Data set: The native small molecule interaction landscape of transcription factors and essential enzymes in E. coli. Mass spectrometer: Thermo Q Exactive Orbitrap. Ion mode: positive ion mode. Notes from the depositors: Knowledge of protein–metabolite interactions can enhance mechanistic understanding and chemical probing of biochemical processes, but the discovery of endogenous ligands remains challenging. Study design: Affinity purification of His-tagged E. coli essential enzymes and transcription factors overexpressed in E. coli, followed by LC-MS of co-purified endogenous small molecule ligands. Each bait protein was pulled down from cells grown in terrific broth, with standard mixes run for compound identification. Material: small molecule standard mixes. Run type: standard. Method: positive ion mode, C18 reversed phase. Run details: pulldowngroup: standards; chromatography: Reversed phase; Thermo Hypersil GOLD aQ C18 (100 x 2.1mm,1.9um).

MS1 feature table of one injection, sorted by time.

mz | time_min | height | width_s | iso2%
266.995 | 2.74 | 2.0e6 | 6 | 12
387.053 | 2.74 | 5.9e5 | 6 | 15
192.995 | 2.74 | 4.6e5 | 6 | -
286.108 | 2.74 | 4.5e5 | 7 | -
251.023 | 2.74 | 3.6e5 | 7 | -
241.065 | 2.74 | 2.9e5 | 6 | -
213.070 | 2.74 | 2.7e5 | 6 | 23
428.182 | 2.78 | 8.8e6 | 11 | 4
270.076 | 2.79 | 3.6e5 | 6 | -
453.166 | 2.81 | 5.8e6 | 5 | 4
453.343 | 2.85 | 2.9e5 | 5 | -
383.135 | 2.87 | 3.8e5 | 5 | -
260.149 | 2.88 | 3.3e6 | 4 | -
242.138 | 2.88 | 2.8e6 | 4 | -
314.068 | 2.88 | 1.2e6 | 4 | -
282.131 | 2.88 | 3.3e5 | 4 | -
410.088 | 2.88 | 2.8e5 | 4 | -
295.140 | 2.88 | 2.6e5 | 4 | -
279.145 | 2.90 | 1.4e8 | 6 | 1
301.127 | 2.90 | 1.8e7 | 6 | 1
181.072 | 2.90 | 9.2e6 | 5 | -
379.069 | 2.90 | 2.7e6 | 5 | 7
579.264 | 2.90 | 1.9e6 | 4 | 5
280.142 | 2.90 | 1.5e6 | 5 | -
285.153 | 2.90 | 1.0e6 | 6 | -
369.041 | 2.90 | 7.6e5 | 5 | 36
339.124 | 2.90 | 7.5e5 | 4 | -
209.624 | 2.90 | 6.0e5 | 6 | -
563.291 | 2.90 | 4.8e5 | 4 | -
420.072 | 2.90 | 4.8e5 | 4 | -
363.097 | 2.90 | 4.5e5 | 5 | -
273.075 | 2.92 | 5.0e5 | 5 | -
508.127 | 2.93 | 2.8e5 | 4 | -
166.099 | 2.93 | 2.7e5 | 5 | -
176.071 | 2.95 | 2.5e7 | 5 | -
275.995 | 2.95 | 4.7e6 | 5 | 7
405.053 | 2.95 | 3.7e6 | 4 | 13
407.118 | 2.95 | 8.6e5 | 4 | -
198.052 | 2.95 | 7.8e5 | 5 | -
268.076 | 2.95 | 6.3e5 | 5 | 14
265.966 | 2.95 | 5.5e5 | 5 | 29
260.023 | 2.95 | 5.4e5 | 5 | -
425.128 | 2.95 | 4.7e5 | 4 | -
175.063 | 2.95 | 4.2e5 | 7 | -
389.080 | 2.95 | 4.2e5 | 4 | -
296.071 | 2.95 | 4.0e5 | 5 | -
232.005 | 2.95 | 3.5e5 | 4 | -
274.000 | 2.95 | 3.1e5 | 4 | -
278.060 | 2.95 | 2.9e5 | 4 | -
282.091 | 2.95 | 2.7e5 | 4 | -
429.213 | 2.97 | 1.2e6 | 5 | 4
453.343 | 2.97 | 5.9e5 | 5 | -
272.165 | 3.00 | 2.2e6 | 5 | -
396.156 | 3.00 | 5.0e5 | 27 | 4
236.985 | 3.07 | 8.0e5 | 4 | -
254.995 | 3.07 | 7.3e5 | 4 | 4
433.114 | 3.07 | 4.6e5 | 6 | -
440.171 | 3.09 | 1.8e6 | 8 | 5
408.148 | 3.09 | 9.8e5 | 8 | 3
411.220 | 3.11 | 4.0e5 | 11 | -
242.285 | 3.17 | 1.2e7 | 6 | 1
390.192 | 3.19 | 8.2e5 | 8 | 3
187.063 | 3.24 | 5.8e5 | 5 | -
170.060 | 3.26 | 1.1e7 | 4 | -
188.071 | 3.26 | 6.5e6 | 4 | -
392.222 | 3.26 | 3.2e5 | 5 | -
343.166 | 3.26 | 3.2e5 | 5 | -
447.092 | 3.28 | 7.7e6 | 6 | 4
501.011 | 3.28 | 5.2e5 | 7 | 9
378.145 | 3.28 | 4.1e5 | 5 | -
469.074 | 3.29 | 2.7e5 | 7 | -
255.065 | 3.33 | 1.3e8 | 6 | 1
277.047 | 3.33 | 4.3e6 | 4 | 1
354.990 | 3.33 | 3.9e6 | 4 | 5
531.105 | 3.33 | 1.6e6 | 4 | 8
344.961 | 3.33 | 6.5e5 | 5 | 27
599.019 | 3.33 | 6.3e5 | 4 | 29
299.072 | 3.33 | 5.7e5 | 8 | -
395.993 | 3.33 | 5.6e5 | 4 | -
339.017 | 3.33 | 3.8e5 | 4 | -
270.661 | 3.33 | 3.5e5 | 6 | -
609.047 | 3.33 | 3.4e5 | 4 | -
515.131 | 3.33 | 3.1e5 | 4 | -
410.170 | 3.34 | 3.2e5 | 6 | 9
241.203 | 3.41 | 3.9e6 | 7 | -
397.187 | 3.41 | 2.7e6 | 5 | 3
199.097 | 3.41 | 2.4e6 | 4 | -
258.058 | 3.41 | 1.9e6 | 4 | 5
241.055 | 3.41 | 1.3e6 | 4 | 4
481.399 | 3.41 | 3.3e5 | 7 | -
378.144 | 3.43 | 4.1e6 | 6 | 3
307.095 | 3.45 | 2.6e5 | 6 | -
392.185 | 3.46 | 1.4e8 | 7 | 4
273.075 | 3.46 | 3.2e7 | 5 | 2
359.021 | 3.46 | 2.9e6 | 5 | 3
377.031 | 3.46 | 6.8e5 | 5 | 21
598.055 | 3.46 | 5.2e5 | 4 | -
263.069 | 3.46 | 5.0e5 | 6 | -
599.060 | 3.46 | 3.8e5 | 4 | -
347.070 | 3.46 | 3.0e5 | 6 | 31
